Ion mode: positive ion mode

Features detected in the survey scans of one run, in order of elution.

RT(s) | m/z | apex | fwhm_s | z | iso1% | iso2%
937 | 598.490 | 6.6e1 | 6 | - | - | -
937 | 489.353 | 5.8e1 | 8 | - | - | -
937 | 708.458 | 5.2e1 | 6 | - | - | -
937 | 581.414 | 4.2e1 | 4 | - | - | -
937 | 824.570 | 4.1e1 | 5 | - | - | -
938 | 732.456 | 6.8e1 | 10 | - | - | -
938 | 338.340 | 5.1e1 | 10 | - | - | -
938 | 712.435 | 4.9e1 | 5 | - | - | -
938 | 639.422 | 1.5e2 | 6 | 1 | 39 | -
938 | 766.464 | 6.0e1 | 5 | - | - | -
938 | 807.494 | 5.7e1 | 8 | - | - | -
938 | 689.429 | 4.4e1 | 5 | - | - | -
939 | 693.418 | 7.3e1 | 5 | - | - | -
939 | 338.278 | 6.2e1 | 4 | - | - | -
939 | 743.499 | 4.4e1 | 3 | - | - | -
939 | 529.389 | 6.2e1 | 15 | - | - | -
939 | 692.416 | 4.5e1 | 4 | - | - | -
939 | 697.355 | 4.0e1 | 4 | - | - | -
940 | 639.293 | 1.5e2 | 9 | 1 | 37 | -
940 | 816.507 | 1.3e2 | 14 | 1 | 61 | 34
940 | 638.295 | 9.8e1 | 5 | - | - | -
940 | 662.495 | 5.0e1 | 4 | - | - | -
940 | 491.367 | 4.1e1 | 11 | - | - | -
940 | 726.485 | 1.1e2 | 6 | - | - | -
940 | 375.287 | 1.0e2 | 7 | - | - | -
940 | 685.273 | 8.2e1 | 4 | - | - | -
940 | 672.284 | 6.5e1 | 6 | - | - | -
940 | 722.467 | 6.3e1 | 6 | - | - | -
940 | 599.256 | 4.7e1 | 3 | - | - | -
940 | 381.245 | 4.3e1 | 5 | - | - | -
941 | 731.451 | 1.6e2 | 10 | - | - | -
941 | 657.296 | 7.9e1 | 5 | - | - | -
941 | 762.497 | 7.1e1 | 11 | - | - | -
941 | 725.409 | 6.8e1 | 3 | - | - | -
941 | 673.290 | 6.7e1 | 5 | - | - | -
941 | 531.401 | 6.6e1 | 9 | 1 | 31 | -
941 | 667.453 | 5.8e1 | 5 | - | - | -
941 | 733.454 | 1.0e2 | 14 | - | - | -
941 | 803.490 | 8.0e1 | 7 | - | - | -
941 | 691.275 | 7.0e1 | 6 | 1 | 64 | -
941 | 685.288 | 6.4e1 | 3 | - | - | -
941 | 736.468 | 5.1e1 | 4 | - | - | -
941 | 720.458 | 4.6e1 | 4 | - | - | -
942 | 801.527 | 1.7e2 | 8 | 1 | 51 | -
942 | 747.444 | 8.8e1 | 7 | - | - | -
942 | 636.286 | 4.6e1 | 5 | - | - | -
942 | 717.274 | 5.2e1 | 3 | - | - | -
943 | 686.444 | 4.6e1 | 5 | - | - | -
943 | 808.559 | 9.2e1 | 3 | - | - | -
943 | 365.264 | 6.1e1 | 7 | - | - | -
943 | 831.501 | 4.9e1 | 3 | - | - | -
944 | 599.411 | 9.3e1 | 3 | - | - | -
944 | 489.347 | 5.8e1 | 25 | - | - | -
944 | 651.427 | 4.6e1 | 6 | - | - | -
944 | 600.422 | 1.1e2 | 14 | - | - | -
944 | 585.271 | 1.1e2 | 5 | - | - | -
944 | 975.570 | 1.1e2 | 7 | 1 | 64 | 57
944 | 712.449 | 5.8e1 | 5 | - | - | -
944 | 618.416 | 5.3e1 | 5 | - | - | -
944 | 651.284 | 4.8e1 | 6 | - | - | -
944 | 472.248 | 4.0e1 | 5 | - | - | -
945 | 690.466 | 8.2e1 | 7 | - | - | -
945 | 724.484 | 7.9e1 | 15 | - | - | -
945 | 970.599 | 7.5e1 | 5 | 1 | 54 | -
945 | 261.223 | 6.6e1 | 3 | - | - | -
945 | 598.491 | 6.4e1 | 12 | - | - | -
945 | 144.983 | 5.8e1 | 43 | - | - | -
945 | 595.474 | 1.1e2 | 28 | - | - | -
945 | 405.237 | 9.3e1 | 16 | 1 | 27 | -
945 | 714.470 | 8.9e1 | 19 | - | - | -
945 | 970.612 | 6.6e1 | 9 | 1 | 62 | -
945 | 672.418 | 6.4e1 | 6 | - | - | -
945 | 282.281 | 4.4e1 | 4 | - | - | -
946 | 729.460 | 1.3e2 | 5 | - | - | -
946 | 607.293 | 8.5e1 | 22 | - | - | -
946 | 449.267 | 7.5e1 | 9 | - | - | -
946 | 261.219 | 6.7e1 | 5 | - | - | -
946 | 805.507 | 6.5e1 | 3 | - | - | -
946 | 769.536 | 5.8e1 | 6 | - | - | -
946 | 586.273 | 4.1e1 | 3 | - | - | -
946 | 747.491 | 1.8e2 | 5 | 1 | 56 | -
946 | 445.234 | 8.6e1 | 13 | - | - | -
946 | 578.272 | 8.5e1 | 6 | 1 | 39 | -
947 | 726.496 | 9.4e1 | 6 | - | - | -
947 | 243.881 | 4.2e1 | 9 | - | - | -
947 | 693.375 | 4.0e1 | 3 | - | - | -
947 | 803.468 | 1.2e2 | 6 | - | - | -
947 | 472.253 | 4.3e1 | 4 | - | - | -
947 | 810.570 | 4.1e1 | 5 | - | - | -
948 | 730.487 | 1.6e2 | 17 | - | - | -
948 | 577.282 | 1.0e2 | 7 | - | - | -
948 | 831.513 | 7.6e1 | 4 | - | - | -
948 | 690.473 | 9.2e1 | 4 | - | - | -
948 | 573.477 | 6.4e1 | 4 | - | - | -
948 | 529.396 | 6.3e1 | 6 | - | - | -
948 | 727.484 | 5.8e1 | 4 | - | - | -
948 | 282.275 | 5.0e1 | 7 | - | - | -
948 | 679.373 | 4.8e1 | 4 | - | - | -
948 | 678.380 | 4.6e1 | 5 | - | - | -
949 | 391.283 | 7.0e1 | 18 | - | - | -
